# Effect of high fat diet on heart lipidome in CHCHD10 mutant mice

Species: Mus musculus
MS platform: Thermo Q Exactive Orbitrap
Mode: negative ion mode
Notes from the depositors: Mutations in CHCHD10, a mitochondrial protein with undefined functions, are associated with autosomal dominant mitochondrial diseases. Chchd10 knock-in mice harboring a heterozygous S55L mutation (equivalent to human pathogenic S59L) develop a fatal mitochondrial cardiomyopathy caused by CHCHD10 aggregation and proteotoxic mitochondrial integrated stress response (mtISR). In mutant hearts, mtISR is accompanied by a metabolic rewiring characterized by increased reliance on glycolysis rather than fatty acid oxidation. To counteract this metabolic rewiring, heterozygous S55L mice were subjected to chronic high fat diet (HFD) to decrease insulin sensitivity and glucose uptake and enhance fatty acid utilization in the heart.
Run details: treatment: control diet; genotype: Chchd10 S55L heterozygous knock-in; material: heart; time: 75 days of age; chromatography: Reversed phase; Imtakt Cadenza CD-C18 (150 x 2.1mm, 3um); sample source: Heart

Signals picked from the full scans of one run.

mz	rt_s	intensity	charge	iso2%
713.6065	1284	4.8e4	-	-
695.5485	1284	4.7e4	1	-
900.6705	1285	1.2e5	-	-
797.4140	1285	1.1e5	1	42
794.4142	1285	6.9e4	-	-
888.6324	1285	5.8e4	-	-
754.3581	1285	5.0e4	1	86
793.4128	1285	4.7e4	-	-
940.7162	1285	4.7e4	-	-
299.9193	1285	4.7e4	-	-
361.1638	1285	4.6e4	-	-
1487.3608	1285	4.4e4	1	77
780.3742	1286	1.4e5	1	87
393.1722	1286	6.4e4	-	-
784.3694	1286	5.2e4	1	-
379.1565	1287	6.9e4	-	-
410.1623	1287	6.9e4	-	-
396.1465	1289	5.9e4	-	-
1139.7530	1289	5.6e4	1	-
856.6075	1289	5.6e4	-	-
808.6236	1290	4.5e5	1	16
717.4330	1290	1.3e5	1	59
1166.7718	1290	7.8e4	-	-
876.6153	1290	6.1e4	-	-
735.5805	1290	5.3e4	-	-
898.6917	1290	4.5e4	-	-
893.6065	1290	4.5e4	-	-
1018.7427	1291	3.1e5	1	21
1191.7834	1291	1.5e5	1	36
805.5854	1291	1.0e5	-	-
779.6529	1291	7.8e4	1	-
596.5633	1291	7.5e4	1	-
769.4655	1291	7.4e4	-	-
964.7071	1291	6.7e4	-	-
760.5863	1291	6.3e4	1	-
753.4093	1291	6.3e4	1	97
771.4624	1291	5.4e4	-	-
1086.7287	1291	5.3e4	1	-
757.6251	1291	5.0e4	-	-
1035.7346	1291	4.5e4	1	-
904.7457	1291	4.4e4	-	-
706.5612	1292	3.2e5	1	13
592.5660	1292	3.1e5	1	-
836.6171	1292	1.7e5	1	-
644.5958	1292	1.5e5	1	-
752.5514	1292	1.4e5	1	-
759.5982	1292	1.3e5	-	-
786.6034	1292	1.1e5	1	-
737.4911	1292	7.1e4	1	-
845.6111	1292	6.2e4	-	-
1031.7337	1292	5.2e4	1	-
973.7366	1292	5.0e4	-	-
805.4425	1292	4.5e4	-	-
1467.9820	1293	5.7e4	-	-
739.5741	1293	5.1e4	-	-
612.5494	1295	7.5e4	-	-
613.5537	1295	6.3e4	-	-
1026.7542	1295	4.9e4	1	-
803.6386	1295	4.8e4	-	-
622.5787	1296	5.7e5	1	12
885.7076	1296	3.8e5	1	14
1033.7489	1296	2.4e5	1	27
824.5809	1296	1.7e5	1	-
798.5643	1296	1.2e5	1	-
841.5709	1296	1.1e5	1	-
956.6575	1296	9.3e4	1	-
905.6608	1296	9.1e4	1	-
743.4481	1296	9.0e4	1	74
879.6461	1296	8.9e4	-	-
830.6750	1296	8.8e4	-	-
815.5549	1296	7.4e4	1	-
779.4242	1296	4.8e4	-	-
955.6767	1296	4.4e4	-	-
938.6869	1297	3.1e5	1	25
848.6955	1297	2.2e5	-	-
618.5810	1297	2.1e5	1	-
686.5777	1297	1.0e5	-	-
720.3715	1297	8.5e4	-	-
687.5870	1297	8.0e4	-	-
805.6702	1297	7.3e4	-	-
894.6223	1297	6.5e4	-	-
953.6974	1297	5.4e4	-	-
696.6160	1297	4.7e4	-	-
957.6169	1297	4.6e4	-	-
872.6395	1298	5.9e5	1	35
874.7007	1298	2.6e5	1	-
670.6000	1298	8.0e4	1	-
763.5072	1298	7.0e4	-	-
910.6621	1299	1.4e5	-	-
832.6085	1299	1.3e5	-	-
864.6652	1299	9.5e4	1	-
948.7190	1299	5.1e4	-	-
995.6673	1300	5.8e5	1	22
799.6649	1300	5.7e5	1	23
1007.7332	1300	3.5e5	1	23
961.6595	1300	2.6e5	1	19
875.6375	1300	1.9e5	-	-
911.6619	1300	1.5e5	1	-
834.6461	1300	1.2e5	-	-
214.9258	1300	9.9e4	-	-
1046.6325	1300	9.2e4	1	-
703.5667	1300	8.8e4	1	-
973.6735	1300	8.4e4	1	31
833.6484	1300	8.0e4	-	-
784.6229	1300	7.8e4	-	-
986.6418	1300	7.1e4	1	-
1057.6367	1300	6.8e4	-	-
891.6850	1300	6.7e4	1	-
903.7197	1300	5.6e4	1	-
1131.6411	1300	5.2e4	-	-
1126.8695	1300	5.0e4	-	-
806.6707	1300	4.8e4	-	-
1076.7722	1300	4.7e4	-	-
917.6512	1302	3.8e5	1	48
1012.6574	1302	2.8e5	1	17
749.5891	1302	2.4e5	1	-
943.6528	1302	2.0e5	-	-
1000.7714	1302	1.6e5	1	26
989.6507	1302	1.4e5	1	26
1004.6186	1302	1.2e5	1	-
1029.6474	1302	7.8e4	1	-
1007.6205	1302	6.9e4	1	52
812.6179	1302	5.6e4	1	-
1545.3853	1302	4.5e4	1	-
1063.6565	1303	1.4e5	1	19
1080.6434	1303	9.2e4	-	-
1002.6288	1303	8.7e4	1	-
1011.6405	1303	8.5e4	-	-
1068.7564	1303	6.0e4	-	-
1072.6046	1303	5.4e4	-	-
1139.8770	1303	5.1e4	1	-
1072.7606	1303	5.1e4	-	-
1019.6181	1303	5.1e4	1	-
1147.7813	1303	5.0e4	1	-
740.6435	1303	4.7e4	-	-
731.6168	1303	4.4e4	-	-
758.6083	1304	4.7e5	1	13
934.6405	1304	1.7e5	1	45
985.6381	1304	1.2e5	-	-
960.6440	1304	5.9e4	-	-
1125.8632	1304	5.5e4	-	-
1058.6437	1304	4.5e4	-	-
914.6882	1305	5.1e5	1	19
1052.7711	1305	1.0e5	1	29
777.6265	1305	7.3e4	-	-
751.6095	1305	6.9e4	-	-
931.6789	1306	5.8e4	1	-
982.6735	1306	5.4e4	1	-
807.4264	1306	5.2e4	1	-
1464.9653	1306	4.7e4	-	-
872.6854	1307	3.1e5	1	-
710.6327	1309	2.8e5	1	14
727.6224	1309	2.7e5	1	-
826.6359	1309	2.4e5	1	-
1057.7501	1309	1.8e5	1	-
700.6029	1309	9.5e4	-	-
765.6268	1311	4.1e5	1	14
640.5904	1311	2.3e5	1	-
1083.7648	1311	4.6e4	1	-
800.6197	1312	5.2e5	1	15
850.6346	1312	5.0e5	1	-
791.6424	1312	4.8e5	-	-
701.6062	1312	2.2e5	1	13
657.5814	1312	1.7e5	1	-
774.6033	1312	9.5e4	1	-
817.6577	1312	7.4e4	1	-
793.6472	1312	7.3e4	-	-
868.6077	1312	5.5e4	1	-
885.5970	1312	5.1e4	1	-
918.6200	1312	4.6e4	1	-
771.6406	1314	1.4e5	1	-
721.6119	1314	1.2e5	1	-
984.7413	1314	8.1e4	1	30
980.7883	1314	5.3e4	-	-
699.5902	1314	4.9e4	-	-
953.7667	1314	4.6e4	1	-
704.6217	1315	1.6e5	1	11
792.6459	1316	2.5e5	-	-
684.6165	1316	2.2e5	1	13
720.5773	1316	1.2e5	1	-
674.5875	1316	8.0e4	1	-
606.5827	1316	6.2e4	1	-
951.7522	1316	5.2e4	1	-
694.5933	1316	4.9e4	-	-
902.6874	1317	1.3e5	1	16
977.7668	1317	8.4e4	1	-
862.7108	1318	4.5e5	1	6
746.5935	1318	2.3e5	1	12
632.5966	1318	1.4e5	1	-
792.5864	1318	8.1e4	1	-
879.7006	1318	8.0e4	-	-
992.6651	1318	7.1e4	1	-
810.6842	1318	5.4e4	1	-
930.6985	1318	5.0e4	-	-
757.4646	1318	4.9e4	1	96
846.6589	1319	5.5e5	1	41
924.6767	1319	3.4e5	1	15
636.5949	1319	1.4e5	-	-
979.7860	1319	7.6e4	-	-
914.6463	1319	5.9e4	-	-
802.5621	1319	4.9e4	-	-
705.5774	1321	3.2e5	1	-
941.7001	1321	1.6e5	1	-
751.5685	1321	1.5e5	1	23
958.6885	1321	6.6e4	1	-
900.7086	1322	4.8e4	1	-
492.1096	1323	8.1e4	-	-
865.6740	1323	5.6e4	1	-
848.6776	1324	1.6e5	-	-
1094.7272	1324	1.0e5	1	-
494.1064	1324	8.9e4	-	-
754.6582	1324	7.7e4	1	-
1123.7814	1325	1.9e5	1	-
1149.7971	1325	1.2e5	1	-
1077.7366	1325	9.4e4	1	-
983.7333	1325	8.5e4	-	-
810.4036	1325	5.2e4	-	-
950.7323	1327	1.1e5	1	-
976.7498	1327	8.5e4	-	-
424.1781	1327	5.7e4	-	-
741.6379	1327	5.4e4	-	-
808.4057	1327	5.3e4	-	-
634.8821	1328	3.5e5	1	33
1035.7652	1328	3.4e5	1	28
1028.7702	1328	1.7e5	1	-
797.3841	1328	1.6e5	1	-
1054.7860	1328	1.4e5	1	27
632.8872	1328	1.3e5	-	-
782.3898	1328	1.3e5	1	90
340.2034	1328	1.3e5	-	-
1193.7994	1328	8.6e4	1	33
410.1623	1328	8.1e4	-	-
852.6483	1328	7.0e4	1	-
1059.7649	1328	6.3e4	1	-
570.9019	1328	6.1e4	1	-
924.7161	1328	4.7e4	1	-
631.8910	1328	4.6e4	-	-
786.3857	1328	4.4e4	-	-
771.4804	1329	1.9e5	1	68
602.8924	1329	1.9e5	1	30
791.5404	1329	1.7e5	-	-
633.8861	1329	1.7e5	-	-
814.6339	1329	1.5e5	1	-
601.8964	1329	8.4e4	-	-
833.7012	1329	8.2e4	1	-
600.8965	1329	6.9e4	-	-
1099.7799	1329	5.4e4	-	-
313.1649	1329	4.4e4	-	-
807.4580	1330	1.1e5	1	89
973.8095	1330	8.2e4	1	-
972.8065	1330	7.8e4	-	-
1100.7847	1330	7.1e4	-	-
986.8224	1330	6.3e4	1	-
846.6820	1330	5.4e4	-	-
781.5102	1330	4.9e4	-	-
407.1877	1330	4.5e4	-	-
646.6116	1331	2.6e5	-	-
745.6322	1331	1.1e5	-	-
807.6007	1331	9.8e4	-	-
958.7910	1331	8.9e4	1	-
396.1464	1331	8.3e4	-	-
907.6771	1331	7.6e4	1	-
718.6119	1331	4.7e4	-	-
784.6234	1332	2.1e5	1	-
698.6313	1332	1.7e5	1	-
715.6209	1332	1.6e5	1	-
1515.9305	1332	1.2e5	1	-
858.7088	1332	8.1e4	-	-
728.6441	1332	6.6e4	-	-
688.6039	1332	6.4e4	-	-
984.6913	1332	5.6e4	1	-
654.6051	1332	4.7e4	1	-
873.6423	1332	4.7e4	-	-
916.7024	1334	4.6e5	1	20
890.6869	1334	4.2e5	1	17
758.6076	1334	1.9e5	1	-
1518.9505	1334	1.3e5	-	-
806.5982	1334	1.1e5	-	-
745.4633	1334	1.1e5	1	69
807.6841	1334	1.1e5	1	-
781.4407	1334	8.2e4	1	83
638.5711	1334	6.2e4	-	-
966.7202	1334	4.7e4	1	-
1462.9488	1334	4.6e4	1	-
1565.9550	1335	5.5e5	1	38
620.5971	1335	3.7e5	1	10
676.6256	1335	2.8e5	1	11
624.5940	1335	1.6e5	1	-
1367.9024	1335	1.5e5	1	43
932.7768	1335	9.5e4	1	-
933.6948	1335	9.3e4	-	-
765.5219	1335	8.4e4	-	-
1417.9160	1335	8.4e4	1	-
377.2731	1335	8.2e4	-	-
1125.7930	1335	7.6e4	1	28
718.6386	1335	6.9e4	1	-
857.6760	1335	6.6e4	-	-
947.7942	1335	6.5e4	-	-
878.6632	1335	6.4e4	1	-
904.7131	1335	6.3e4	1	-
1085.7816	1335	5.6e4	1	55
734.5924	1336	4.0e5	1	9
887.7247	1336	3.9e5	1	20
760.6083	1336	2.5e5	1	16
780.5829	1336	1.8e5	1	20
1004.7700	1336	1.6e5	1	-
647.6149	1336	1.6e5	-	-
870.7047	1336	1.4e5	1	-
748.4024	1336	7.6e4	-	-
961.8097	1336	6.1e4	-	-
641.5853	1336	6.0e4	-	-
955.7125	1336	5.8e4	1	-
746.5149	1336	5.5e4	-	-
786.6348	1337	1.2e5	1	-
1030.7856	1337	1.1e5	1	29
248.9220	1337	7.0e4	-	-
1415.8994	1337	5.2e4	1	-
1393.9179	1338	2.8e5	1	-
640.5816	1338	8.6e4	-	-
714.6078	1338	8.3e4	-	-
779.6411	1338	4.5e4	-	-
1441.9138	1340	8.8e4	1	-
1569.9794	1341	1.5e5	1	-
1467.9296	1342	6.1e5	1	-
1491.9302	1342	2.3e5	1	-
1541.9483	1342	1.1e5	1	-
980.7708	1342	1.0e5	1	-
1530.9259	1342	1.0e5	1	37
1552.9084	1342	7.0e4	1	78
1006.7851	1342	6.5e4	1	-
948.7167	1342	6.3e4	1	-
974.7315	1342	4.6e4	-	-
828.6495	1343	6.0e5	1	12
1012.7702	1343	4.8e5	1	15
1011.7639	1343	4.6e5	-	-
819.6730	1343	7.5e4	1	-
1536.9221	1343	6.3e4	1	-
1483.9046	1343	4.7e4	1	-
695.6387	1344	4.3e5	1	-
793.6567	1344	2.1e5	1	20
985.7473	1344	1.6e5	1	22
738.6623	1344	9.4e4	1	-
298.1565	1344	4.9e4	-	-
1580.9355	1345	1.4e5	1	46
1533.9205	1345	1.2e5	1	77
723.6261	1345	1.2e5	1	-
1585.9353	1345	8.9e4	1	58
789.7706	1345	5.7e4	-	-
717.7131	1345	5.0e4	1	-
277.1444	1345	4.5e4	-	-
1028.7702	1347	9.6e4	1	-
373.9946	1347	7.1e4	2	-
1195.8157	1347	4.6e4	-	-
706.6353	1348	4.7e5	-	-
1037.7795	1348	4.4e5	1	31
685.6105	1348	1.3e5	1	-
729.6364	1348	1.1e5	1	-
221.1545	1348	9.9e4	-	-
374.2452	1348	8.1e4	-	-
1579.9113	1348	5.1e4	-	-
1146.2995	1348	4.5e4	-	-
1151.8109	1349	4.0e5	1	29
712.6476	1349	3.5e5	1	15
1369.9168	1349	2.5e5	1	32
1433.9508	1349	2.2e5	1	34
747.4791	1349	2.1e5	2	-
946.7892	1349	1.0e5	1	-
960.8056	1349	1.0e5	1	-
763.6035	1349	7.4e4	1	-
974.8215	1349	6.7e4	1	-
708.6422	1349	5.5e4	-	-
1015.7916	1349	5.0e4	-	-
454.2901	1349	4.5e4	-	-
481.3006	1349	4.5e4	-	-
1054.7869	1349	4.5e4	-	-
634.6120	1350	2.6e5	1	-
748.6069	1350	1.2e5	1	-
1443.9304	1351	4.7e5	1	-
1494.9500	1351	3.9e5	-	-
1056.8006	1351	1.3e5	1	-
632.9384	1351	6.3e4	-	-
760.4869	1351	5.1e4	-	-
707.6387	1352	2.5e5	-	-
759.7595	1352	2.0e5	1	-
1483.9628	1352	1.4e5	1	-
474.2856	1352	8.5e4	-	-
710.9726	1352	7.9e4	2	-
1572.9958	1352	7.2e4	-	-
638.6113	1352	6.9e4	-	-
1127.8110	1352	6.9e4	-	-
459.3269	1352	6.8e4	-	-
1004.7702	1352	6.3e4	-	-
1465.9685	1354	5.6e5	-	-
779.5984	1354	1.9e5	1	-
735.4786	1354	1.1e5	2	-
1532.9346	1354	9.6e4	-	-
479.1608	1354	6.1e4	-	-
582.5293	1354	5.1e4	-	-
665.6238	1355	5.0e5	1	-
1485.9116	1355	1.5e5	1	86
